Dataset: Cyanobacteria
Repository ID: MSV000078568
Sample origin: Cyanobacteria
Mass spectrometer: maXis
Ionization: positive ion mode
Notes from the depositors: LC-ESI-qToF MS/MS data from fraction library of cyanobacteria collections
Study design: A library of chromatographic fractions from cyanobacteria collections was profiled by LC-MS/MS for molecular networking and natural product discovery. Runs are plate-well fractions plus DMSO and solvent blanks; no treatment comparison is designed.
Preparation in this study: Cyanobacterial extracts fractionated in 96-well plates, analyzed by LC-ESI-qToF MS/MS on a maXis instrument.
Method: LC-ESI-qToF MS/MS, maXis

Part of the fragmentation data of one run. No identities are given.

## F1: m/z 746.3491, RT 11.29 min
[140.1090,5] [144.1047,8] [149.1349,5] [156.1241,6] [165.1118,5] [170.0865,6] [179.1022,5] [191.1826,6] [226.9505,18] [227.1031,6] [274.2192,6] [284.2314,5] [285.1233,5] [301.1364,5] [320.9566,5] [336.9263,5] [420.2064,6] [470.3863,6] [538.6805,7] [610.4889,6] [693.3480,7] [709.3796,100] [710.3839,48] [711.3771,7] [725.5372,6] [744.4373,5] [744.4846,7] [744.5688,6]

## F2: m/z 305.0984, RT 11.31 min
[91.0780,38] [133.0558,51] [148.9794,39] [212.1684,50] [239.0539,39] [263.0865,39] [287.1193,42] [303.0162,48] [303.0487,100] [303.0972,55] [303.1873,54]

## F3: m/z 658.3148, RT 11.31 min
[122.0579,24] [172.9808,24] [280.1778,30] [281.1827,18] [282.1912,66] [283.1932,25] [292.2260,18] [294.1884,19] [326.2147,18] [336.1883,60] [337.1840,26] [338.2119,22] [350.1932,18] [351.1980,18] [359.0503,17] [382.2114,100] [383.2156,19] [396.2330,17] [397.2243,17] [608.2189,71] [609.2161,18] [610.2100,28] [614.2383,26] [640.2365,36] [641.2397,31] [642.2283,20] [654.2302,18] [655.3386,25]

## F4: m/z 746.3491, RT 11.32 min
[114.0242,6] [144.0583,10] [151.0900,8] [155.0211,6] [158.0693,16] [158.9139,9] [161.0439,6] [193.0178,6] [216.8585,7] [217.0126,7] [305.0763,11] [356.0532,8] [362.8073,11] [370.0672,7] [402.0992,7] [420.0810,12] [443.2093,6] [455.1812,6] [479.1941,6] [538.7999,6] [603.8481,6] [693.1261,10] [709.1627,100] [710.1561,26] [711.2422,6] [743.3486,8] [744.3515,7] [744.3914,7]

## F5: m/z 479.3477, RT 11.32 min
[105.0345,30] [127.0746,23] [128.1130,22] [148.9770,31] [158.9160,23] [187.9404,23] [193.0399,26] [204.9677,20] [259.8435,29] [270.2284,22] [289.1017,37] [318.7151,22] [332.1495,24] [362.8077,22] [371.0335,22] [372.0602,23] [414.1416,24] [433.2131,25] [433.2670,26] [441.1605,100] [460.1273,23] [475.9478,32] [476.2325,24] [476.2889,26] [476.3326,58] [477.1591,29] [477.3212,23] [477.3742,26]

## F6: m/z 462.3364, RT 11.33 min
[120.9107,47] [126.9632,43] [128.0729,53] [148.9317,91] [150.9719,52] [155.9772,41] [158.8777,51] [164.9733,41] [171.9549,51] [213.1086,56] [226.8103,100] [226.8749,49] [301.8470,45] [311.9324,65] [323.9823,40] [328.8993,45] [346.9637,42] [356.9283,49] [363.0923,45] [376.9445,43] [385.1110,41] [392.9651,75] [393.9617,31] [415.0977,42] [447.1106,50] [456.4447,41] [460.0328,50]

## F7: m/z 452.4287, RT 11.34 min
[97.0391,100] [158.8727,65] [164.9068,73] [172.0149,87] [229.1489,89] [243.7947,85] [256.1359,80] [314.9685,64] [367.9340,82] [382.9745,91] [385.0173,96] [399.1546,76] [400.1966,75] [403.0233,76] [413.0132,60] [449.1762,75] [450.1085,64]

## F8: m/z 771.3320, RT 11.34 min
[134.9162,12] [148.0214,12] [158.8624,22] [216.9711,15] [226.8108,100] [274.8161,12] [321.0063,13] [325.0574,13] [343.0022,12] [362.6961,18] [362.7322,15] [403.0792,13] [422.0290,12] [440.9879,16] [441.0171,14] [458.9558,12] [498.5874,32] [556.5915,13] [566.5334,14] [570.2666,12] [619.0355,12] [634.4862,25] [634.5348,11] [635.4873,13] [705.0729,12] [715.1134,12] [767.0272,15] [768.0143,13]

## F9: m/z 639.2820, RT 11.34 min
[130.0789,100] [199.9814,50] [226.8128,96] [227.8078,49] [229.9748,38] [243.7916,38] [256.9133,40] [283.0827,48] [284.1081,45] [301.0318,42] [362.9937,37] [370.9433,36] [399.0354,38] [436.6746,39] [455.0602,40] [506.0134,37] [518.4853,40] [531.9576,36] [554.0272,36] [569.9578,62] [571.1104,35] [607.5270,36] [636.2097,39] [636.2799,50] [636.9982,66] [637.0355,71] [637.0771,56] [637.1401,65]

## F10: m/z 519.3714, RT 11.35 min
[159.0452,13] [216.7888,10] [228.8170,12] [240.1115,12] [268.1257,11] [270.0718,100] [270.1465,27] [292.9946,11] [298.0900,17] [299.0872,13] [317.7487,11] [338.7116,12] [379.6790,14] [382.9149,12] [384.9434,10] [388.0472,10] [475.1146,10] [480.0011,11] [482.7990,11] [502.2240,10] [503.2116,22] [515.0331,10] [516.0268,12] [516.8862,11] [516.9866,10] [517.0482,45] [517.1379,37] [517.2189,10]

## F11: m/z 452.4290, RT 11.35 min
[136.0262,27] [156.0413,63] [164.9140,56] [194.9933,57] [242.1304,47] [252.0475,44] [253.9048,48] [265.9606,56] [308.8611,48] [413.0173,28] [448.9133,28] [449.0145,45] [449.0798,79] [449.1438,34] [449.9213,45] [450.1872,99] [450.9227,100]

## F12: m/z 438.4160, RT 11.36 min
[125.0601,53] [129.9049,44] [158.8721,40] [185.9825,40] [228.1254,37] [240.1177,46] [243.7877,45] [281.0106,50] [296.0160,47] [300.7734,70] [317.0044,37] [356.9271,46] [370.9329,73] [376.7348,46] [407.8408,45] [419.0454,38] [420.0641,40] [422.1754,100] [435.0137,65] [435.0655,31] [436.0040,43] [436.9102,41]

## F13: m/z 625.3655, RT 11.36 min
[125.0423,40] [129.9072,30] [158.8670,37] [159.0051,32] [226.8085,39] [255.0727,29] [264.7550,27] [264.9914,31] [296.1402,45] [312.8386,32] [322.0504,32] [357.9991,29] [362.6969,33] [398.0134,29] [455.0120,27] [488.8502,28] [498.9480,27] [509.0459,27] [511.0287,52] [521.2687,27] [522.2608,27] [525.9803,29] [538.0251,35] [541.2878,28] [554.5640,27] [622.0250,44] [622.9811,100] [623.0902,41]

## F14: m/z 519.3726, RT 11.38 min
[109.0373,19] [141.0784,21] [172.9712,21] [222.9992,20] [226.8086,26] [243.7915,48] [244.7773,29] [245.7993,22] [270.0729,100] [270.1461,61] [271.0782,31] [298.0871,58] [299.0883,21] [350.8842,21] [384.9510,21] [402.0255,20] [441.0310,42] [441.7695,19] [442.0832,19] [452.8950,21] [455.0349,23] [473.0631,21] [477.0045,21] [516.1351,32] [516.1675,35] [517.0168,59] [517.0527,85] [517.1348,51]

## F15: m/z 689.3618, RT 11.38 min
[136.0299,50] [139.0607,61] [206.9763,47] [226.8101,50] [227.0578,47] [243.0312,48] [243.7907,51] [249.0273,57] [270.9197,53] [272.0302,48] [272.9202,50] [274.9550,49] [290.0540,50] [312.0344,53] [319.9522,49] [350.9516,54] [362.6944,51] [415.0857,54] [448.0681,59] [485.0952,54] [534.9351,58] [611.9522,55] [620.1399,63] [670.0421,59] [684.8821,56] [686.0149,51] [687.0523,100] [687.1615,71]

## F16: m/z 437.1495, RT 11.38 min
[111.0114,23] [134.9185,19] [144.0094,21] [161.0314,20] [172.0045,18] [188.8865,27] [208.0079,19] [214.1176,20] [243.7326,22] [246.9077,17] [252.7152,19] [268.9351,18] [277.1100,18] [288.0585,25] [295.0081,20] [300.7760,24] [302.7706,23] [310.1116,21] [320.6653,20] [357.9492,20] [370.9292,100] [371.0046,19] [374.0406,21] [399.0116,20] [434.0195,91] [434.1342,22] [435.0198,87] [435.0764,20]

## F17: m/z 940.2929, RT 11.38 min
[129.9053,11] [158.8652,23] [226.8102,58] [259.7605,12] [265.8025,12] [292.9649,12] [342.9548,11] [362.6935,16] [441.0318,12] [494.2553,37] [495.2645,15] [496.2671,12] [508.8771,11] [519.1473,71] [520.1100,14] [520.1530,18] [522.2675,16] [523.2855,19] [725.4179,12] [859.9163,12] [903.9431,100] [904.9459,45] [905.9404,52] [906.9490,16] [907.8618,11] [924.9349,11] [936.9747,15] [937.9951,17]

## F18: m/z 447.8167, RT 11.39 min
[131.0074,24] [137.0458,27] [141.0430,21] [149.9434,25] [207.0106,30] [226.8107,100] [242.7776,31] [242.9289,22] [243.7916,20] [264.7657,27] [311.7380,25] [338.0245,29] [376.9369,26] [376.9639,28] [381.0516,49] [388.9975,20] [401.0249,22] [405.1468,29] [409.9421,25] [444.8861,20] [444.9957,36] [445.0519,70] [445.1727,27] [445.9062,27] [445.9625,20] [446.0015,30] [446.0309,26] [446.1968,19]

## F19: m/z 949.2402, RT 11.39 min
[154.0256,21] [226.8113,55] [322.9948,21] [391.0995,18] [449.0822,34] [453.9787,18] [454.9975,42] [455.0168,20] [455.0273,19] [498.5913,24] [507.8858,27] [519.1549,100] [520.1583,24] [522.2639,19] [525.8946,19] [533.1221,19] [534.8661,31] [550.8729,20] [591.9034,20] [627.9300,18] [722.8809,21] [885.8779,23] [893.8638,24] [906.9465,25] [940.8486,27] [941.3551,26] [944.9868,21] [947.0022,38]

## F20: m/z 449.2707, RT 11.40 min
[90.9280,40] [148.9316,31] [158.8643,72] [168.9781,27] [187.9796,45] [216.9679,31] [221.9989,28] [226.8086,100] [242.7828,43] [243.0216,28] [243.7882,29] [255.7823,29] [256.1388,35] [262.9653,39] [264.7653,29] [319.1303,29] [370.9313,29] [383.9636,32] [401.0602,39] [403.8619,31] [445.3177,31] [445.9644,28] [446.0125,29] [446.1703,28] [446.5149,28] [447.0029,48] [447.0318,63] [447.0700,78]

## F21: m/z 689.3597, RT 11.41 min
[117.0180,38] [133.0189,40] [158.8599,59] [226.8106,100] [228.0628,46] [254.9494,40] [270.8106,44] [281.7721,42] [325.9974,40] [352.6736,51] [369.9932,47] [372.0164,47] [379.6798,51] [387.0376,49] [425.0280,42] [456.0345,47] [519.1532,43] [524.0077,42] [566.0125,40] [601.9102,44] [617.9414,42] [669.9948,41] [684.5896,51] [686.0070,55] [686.1032,46] [686.9728,69] [687.0694,39] [687.1539,41]

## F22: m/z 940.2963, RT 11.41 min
[120.9128,8] [170.0219,9] [226.8147,20] [230.9440,8] [252.1175,7] [336.9338,11] [362.7005,13] [373.1377,10] [440.9726,8] [441.0242,17] [449.0843,12] [494.2597,9] [519.1498,100] [520.1517,41] [521.1580,17] [522.2718,18] [617.4222,8] [658.3669,7] [695.8604,12] [770.3647,10] [860.9579,8] [885.9611,13] [903.9399,46] [904.9470,37] [905.9366,31] [907.9445,9] [936.9833,13] [937.2726,11]

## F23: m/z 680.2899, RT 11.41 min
[158.8720,30] [175.8505,32] [198.9696,38] [216.9796,33] [228.0718,31] [235.9439,100] [256.8046,34] [283.0793,33] [286.9176,37] [288.9333,33] [301.0384,33] [311.7353,30] [324.9745,30] [381.9120,32] [392.4378,30] [398.9063,46] [404.0619,43] [416.0746,32] [455.0596,36] [473.5472,35] [520.2545,42] [612.9497,36] [613.9607,31] [644.0378,50] [676.0383,31] [677.0660,61] [677.9587,37] [678.0448,62]

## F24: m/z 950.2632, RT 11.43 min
[141.0448,10] [172.0247,18] [226.8110,13] [270.8066,12] [337.9738,12] [449.0901,13] [450.0730,10] [452.2500,15] [454.9920,21] [455.0261,13] [456.0371,10] [519.1465,87] [520.1502,32] [521.1622,13] [590.8839,17] [617.8903,10] [682.3462,11] [746.3589,11] [808.3978,11] [831.3619,12] [925.8637,12] [936.3468,10] [939.8643,11] [941.8489,14] [946.9991,14] [947.8303,100] [947.9580,17] [948.0117,14]

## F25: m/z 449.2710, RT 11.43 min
[108.0172,26] [111.0549,30] [148.9286,23] [151.0324,32] [164.0005,24] [175.8447,26] [200.9157,36] [226.8089,100] [242.1440,37] [243.7857,38] [283.0785,23] [284.1204,24] [292.9876,42] [300.7925,25] [314.8296,29] [318.9162,32] [320.6666,26] [381.0655,20] [430.9755,27] [445.9998,17] [446.1229,27] [447.0031,27] [447.0621,42] [447.1026,78] [447.1950,25]

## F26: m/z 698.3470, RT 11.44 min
[123.8628,18] [148.9614,17] [158.8665,46] [226.8076,100] [233.0280,20] [270.8162,16] [288.9325,16] [294.7655,21] [311.0986,75] [338.7517,18] [340.9999,17] [376.0090,17] [380.0782,17] [426.0887,17] [429.0407,17] [441.4166,18] [458.9455,19] [501.0518,17] [561.1842,20] [564.9608,17] [566.5273,52] [592.6999,20] [604.0433,17] [694.0447,25] [695.1872,23] [696.0416,26] [696.0800,20] [696.2155,18]

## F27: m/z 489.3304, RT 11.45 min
[117.0176,63] [146.0114,57] [148.9330,95] [155.0487,79] [163.0464,83] [216.7855,79] [218.7790,70] [226.8124,100] [242.8905,59] [242.9618,59] [245.7575,76] [252.8184,56] [273.9979,86] [291.7152,59] [296.8033,71] [336.7516,63] [350.9236,78] [356.9191,62] [401.0629,63] [424.9542,57] [434.1694,73] [445.0727,71] [486.2096,79] [486.4991,94] [486.9731,60] [487.0227,89] [487.1117,79] [487.5182,56]

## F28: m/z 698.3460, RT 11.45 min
[116.0448,32] [122.9642,26] [130.0794,34] [151.0372,26] [158.8644,26] [214.0176,32] [226.8092,100] [243.7843,33] [283.0883,26] [284.0867,31] [309.9840,35] [310.9831,27] [362.7054,40] [374.1093,30] [388.7054,29] [431.9463,27] [518.1342,29] [562.1692,29] [563.5757,29] [566.5463,55] [625.0562,27] [639.1104,27] [685.0090,29] [693.9467,28] [694.0525,35] [695.0494,31] [696.0896,50] [696.5718,42]

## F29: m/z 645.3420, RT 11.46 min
[108.0130,55] [136.0223,37] [172.0107,75] [218.9173,38] [226.8079,52] [288.9559,35] [301.0857,41] [359.9955,71] [376.0164,36] [381.0675,41] [450.0895,37] [531.1129,50] [557.1429,37] [567.0549,47] [568.0713,39] [577.1173,44] [627.8994,53] [641.0458,58] [641.2703,40] [642.0051,78] [642.5228,72] [642.6963,42] [642.9369,38] [642.9766,51] [643.0427,78] [643.1095,100] [643.2742,40] [643.5054,38]

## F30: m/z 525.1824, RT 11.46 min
[108.0109,3] [109.0370,3] [124.0121,2] [150.0464,3] [199.0251,2] [204.9169,2] [242.1284,2] [247.0660,2] [270.1436,8] [282.1586,2] [298.1552,2] [336.9268,2] [340.1516,2] [379.4421,2] [386.9111,2] [440.9566,2] [456.0474,2] [457.0719,2] [478.2373,2] [480.2108,4] [492.2202,4] [493.2447,2] [506.2259,2] [518.5328,3] [522.1553,5] [522.2689,100] [523.0231,4] [523.2704,73]

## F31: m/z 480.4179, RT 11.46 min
[130.0408,28] [172.0011,31] [178.0039,35] [228.0530,33] [228.0869,35] [242.1377,30] [244.9411,31] [257.1084,34] [266.9344,32] [284.1102,40] [288.8714,29] [310.8252,32] [313.1408,29] [315.9670,29] [342.6585,32] [351.0279,33] [440.0047,33] [441.0163,100] [441.1488,31] [442.0258,75] [461.1811,28] [476.9778,52] [477.0152,47] [477.1890,30] [477.9435,38] [478.0262,47] [478.1344,31] [478.2046,58]

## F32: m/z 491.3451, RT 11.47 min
[99.0559,6] [130.0523,5] [159.8364,5] [160.0905,5] [183.0639,4] [200.0763,13] [226.8119,8] [242.1331,12] [243.1312,5] [244.9196,4] [270.1432,9] [271.1511,6] [276.0007,5] [285.8400,6] [288.6925,6] [312.1357,6] [352.6963,6] [368.9637,5] [409.8640,5] [424.8473,5] [447.0689,5] [452.0504,5] [456.0691,6] [461.1089,7] [488.1483,5] [488.5222,7] [489.0245,7] [489.1217,100]

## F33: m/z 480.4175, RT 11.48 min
[184.0909,25] [187.9846,19] [210.0031,27] [226.8141,21] [228.0830,23] [242.1317,23] [253.8160,25] [256.0964,64] [257.1049,28] [258.8388,30] [292.9876,20] [348.7249,20] [392.8586,22] [430.0345,23] [436.0081,19] [441.0208,100] [442.0202,45] [443.0358,21] [447.1689,21] [463.2516,23] [476.9806,27] [477.0244,39] [477.0917,21] [477.1352,21] [477.9851,19] [478.0849,25] [478.1154,24] [478.2200,19]

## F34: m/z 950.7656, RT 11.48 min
[111.0487,13] [226.8122,25] [271.1440,11] [429.0243,13] [453.2426,14] [454.0279,13] [455.0326,13] [455.1052,11] [455.9884,17] [489.1168,16] [519.1494,51] [520.1531,17] [554.5684,11] [590.8837,25] [602.9145,11] [611.0309,11] [634.5074,12] [670.7606,15] [740.3926,12] [786.3494,12] [845.8135,12] [945.9851,11] [946.9801,30] [947.1202,17] [947.8272,100] [947.9167,20] [948.8325,89] [949.0284,30]

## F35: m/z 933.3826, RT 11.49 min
[226.8093,32] [434.0081,18] [441.0132,19] [452.2409,15] [455.0326,26] [476.9686,14] [486.9107,14] [502.9291,24] [503.9317,32] [515.5703,16] [516.1565,14] [519.1487,100] [520.1478,37] [531.9164,20] [549.9074,45] [575.9066,19] [604.8871,20] [605.9042,15] [606.9005,14] [635.8949,49] [636.9017,26] [637.9019,21] [664.8728,13] [692.8549,19] [722.8080,13] [732.8903,19] [776.4064,13] [915.0278,20]

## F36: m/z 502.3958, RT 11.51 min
[121.0314,26] [164.9631,27] [213.0033,35] [226.8816,100] [229.0091,28] [232.9145,34] [240.1929,30] [270.1978,26] [294.8469,26] [296.0402,25] [300.8851,35] [333.0085,29] [363.8080,25] [374.9856,26] [398.2810,30] [399.1233,28] [409.7951,29] [437.0967,62] [456.6967,33] [457.1220,49] [459.1236,28] [461.7108,25] [483.3439,25] [486.2835,26] [499.2254,27] [500.1450,28] [500.2279,25] [500.3567,25]

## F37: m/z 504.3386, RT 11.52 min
[122.0582,9] [133.0190,9] [155.0160,10] [160.9200,8] [184.8273,8] [200.8917,9] [227.8878,8] [254.2005,16] [261.1889,9] [265.8827,10] [284.1967,8] [284.2235,9] [320.7719,9] [332.0839,8] [350.2894,10] [371.0414,11] [386.7751,8] [388.7339,10] [437.1041,15] [437.2100,8] [441.1330,11] [458.1231,9] [501.1609,8] [501.3716,9] [502.1414,12] [502.1933,15] [502.3357,100] [502.6096,10]

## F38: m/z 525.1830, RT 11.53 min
[173.0068,2] [237.1103,2] [254.2005,2] [255.2068,2] [270.2311,5] [308.8010,3] [310.2502,2] [312.2511,3] [324.2660,3] [325.0834,2] [333.1072,2] [338.2615,2] [425.2774,2] [453.2852,5] [454.2948,2] [463.2264,3] [473.6867,2] [480.3604,12] [481.3727,5] [482.3126,4] [485.2245,2] [493.3123,3] [509.3275,2] [521.3420,2] [522.4327,100] [523.3338,2] [523.4370,48] [523.6752,2]

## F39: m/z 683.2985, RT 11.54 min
[109.0671,24] [126.9602,23] [130.0434,20] [150.0798,34] [227.1271,100] [229.0758,23] [257.1050,19] [275.0407,20] [309.2068,22] [311.2097,26] [325.8875,21] [371.1356,20] [405.1369,20] [409.0712,19] [420.2097,21] [421.0738,19] [463.0337,22] [473.1975,19] [517.0350,19] [528.2338,21] [585.3146,20] [645.2880,25] [668.2673,39] [679.2017,21] [680.2065,24] [680.3813,19] [681.2053,21] [681.2882,22]

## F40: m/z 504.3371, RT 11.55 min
[127.0116,7] [159.9244,8] [162.9683,7] [171.0104,7] [174.9777,8] [184.8340,15] [226.8765,7] [232.9161,7] [265.8721,6] [278.0880,8] [282.8630,8] [291.1516,8] [320.7661,7] [321.0919,7] [337.0313,7] [362.8109,7] [371.0382,7] [411.1516,7] [436.1743,7] [437.0926,17] [438.1146,10] [438.9992,13] [501.1726,7] [501.2274,16] [502.1544,7] [502.1900,7] [502.2307,7] [502.3371,100]

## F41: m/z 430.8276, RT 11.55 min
[90.9639,8] [123.0736,7] [149.9717,8] [150.0789,11] [158.9137,18] [165.0436,6] [168.0467,9] [184.8271,6] [188.9944,10] [197.9133,7] [201.0579,7] [226.8797,100] [227.8842,6] [228.8815,10] [259.9457,7] [260.0002,8] [261.9417,7] [311.1943,5] [346.1344,7] [374.1488,6] [415.1143,13] [416.1152,8] [428.1194,16] [429.0738,6] [429.1165,11] [429.1796,27] [429.2414,9]

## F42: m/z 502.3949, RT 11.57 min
[158.9170,28] [184.8325,34] [219.1478,30] [226.8873,100] [227.8775,31] [232.9218,42] [265.8870,28] [298.0676,32] [319.0457,26] [320.7610,28] [366.1854,28] [388.7315,30] [388.9473,27] [396.2764,29] [398.0608,26] [399.1131,49] [411.1600,28] [419.3013,27] [434.1594,41] [437.1063,53] [437.1496,49] [441.0897,27] [457.1165,28] [469.1142,34] [481.1407,31] [498.0462,30] [500.0598,31] [500.3720,87]

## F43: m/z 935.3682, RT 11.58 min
[226.8839,22] [452.3862,15] [453.3867,13] [487.0701,20] [490.0883,12] [494.4292,12] [503.0985,100] [504.0999,43] [505.1025,22] [507.0877,12] [522.4448,13] [533.3010,14] [545.0858,15] [550.0985,17] [551.0972,18] [574.0868,14] [579.1266,13] [605.0954,20] [607.0814,20] [608.0815,16] [636.1036,29] [637.1102,40] [693.0925,40] [694.0867,44] [695.0861,16] [831.3052,18] [931.2607,12] [933.3022,66]

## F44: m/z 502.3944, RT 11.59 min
[90.9240,36] [127.0342,29] [165.9972,36] [205.0817,31] [216.9961,29] [226.8194,89] [228.8198,50] [265.8064,72] [300.7953,51] [307.2880,34] [319.0321,29] [342.8937,36] [352.9424,30] [362.7121,48] [366.7728,30] [434.0492,59] [436.9857,80] [441.0507,34] [442.0373,31] [458.9495,34] [471.9223,31] [476.4494,33] [488.1232,31] [499.0774,31] [499.9724,50] [500.1162,36] [500.1607,31] [500.2335,100]

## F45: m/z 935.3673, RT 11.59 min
[226.8195,19] [453.2609,11] [464.9572,10] [475.9893,13] [486.9307,19] [502.9535,100] [503.9563,29] [504.9604,15] [518.9298,10] [519.9623,10] [533.1470,10] [548.9319,18] [549.9398,19] [573.9250,10] [576.9533,15] [605.9333,13] [606.9038,35] [625.9197,13] [635.9288,20] [636.9367,11] [664.9293,11] [665.9347,14] [674.9072,11] [692.8882,55] [693.8951,20] [771.0268,11] [932.0202,10] [933.0345,71]

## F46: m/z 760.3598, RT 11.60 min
[121.0330,41] [144.0195,100] [158.0262,57] [172.9978,38] [174.0119,44] [215.9570,33] [226.8134,35] [270.8239,52] [317.7436,34] [327.9668,36] [341.1068,70] [355.9584,59] [369.9719,50] [408.9954,37] [419.9691,49] [421.9815,61] [430.6667,49] [455.0479,37] [484.1200,37] [485.1490,37] [554.5969,44] [565.0703,38] [693.0714,39] [756.0576,49] [757.0585,39] [757.0827,37] [758.0414,36] [758.2085,39]

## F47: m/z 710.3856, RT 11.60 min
[121.0281,22] [150.0394,35] [175.8564,23] [218.7933,25] [282.9291,25] [301.9651,21] [338.9409,21] [356.9866,21] [362.7306,21] [430.6870,22] [444.2066,21] [494.9742,33] [504.6690,24] [515.5832,22] [517.1021,21] [519.7294,21] [566.5515,21] [575.1453,26] [590.1505,100] [591.1516,29] [642.7538,25] [650.1349,84] [651.1301,37] [653.0753,21] [663.0653,23] [699.0602,28] [707.0834,33] [708.0934,51]

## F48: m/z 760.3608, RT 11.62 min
[142.0015,29] [144.0148,100] [156.0118,20] [158.0222,48] [174.0101,22] [198.9948,20] [226.8134,55] [239.9184,23] [281.9554,27] [285.9587,36] [308.1016,22] [326.9357,22] [337.9423,25] [341.0992,40] [355.9505,71] [358.9573,21] [362.7101,33] [387.9546,32] [393.1295,45] [417.9456,53] [419.9577,60] [420.9609,23] [421.9656,36] [558.9414,23] [703.1120,22] [756.5836,21] [757.0754,20] [758.0160,30]

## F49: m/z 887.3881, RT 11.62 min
[95.0278,38] [226.8145,100] [302.7993,36] [353.0695,35] [362.7101,47] [363.7163,34] [452.2441,78] [455.0406,67] [469.0394,38] [494.2705,41] [495.2648,45] [532.9377,40] [546.9451,43] [550.9028,41] [574.9422,43] [578.8654,44] [591.9133,47] [592.9172,83] [593.9181,54] [608.8967,42] [609.8976,41] [867.0192,36] [867.9449,44] [884.0419,39] [884.1495,34] [884.7839,55] [885.1860,38] [885.8148,35]

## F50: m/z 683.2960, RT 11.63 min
[96.0270,65] [159.0249,71] [199.9810,65] [222.9516,63] [226.8210,69] [230.9443,66] [249.0006,57] [267.8504,55] [297.8142,65] [324.7899,57] [340.8198,56] [355.8549,55] [362.7267,57] [363.7125,100] [413.3758,58] [428.8601,63] [463.0430,56] [490.0399,69] [494.9764,57] [533.0965,56] [569.8970,54] [570.1107,55] [598.2036,58] [625.0508,57] [625.5383,73] [668.0580,74] [669.0148,59] [669.0665,60]

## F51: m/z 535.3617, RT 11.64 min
[166.0597,2] [172.0032,2] [192.9644,2] [209.9766,2] [265.7959,4] [282.1471,3] [284.1203,6] [311.0394,2] [455.0225,3] [492.2358,2] [515.0070,2] [519.1689,2] [532.0357,7] [532.1274,4] [532.5273,3] [533.0168,4] [533.0333,3] [533.1223,100]
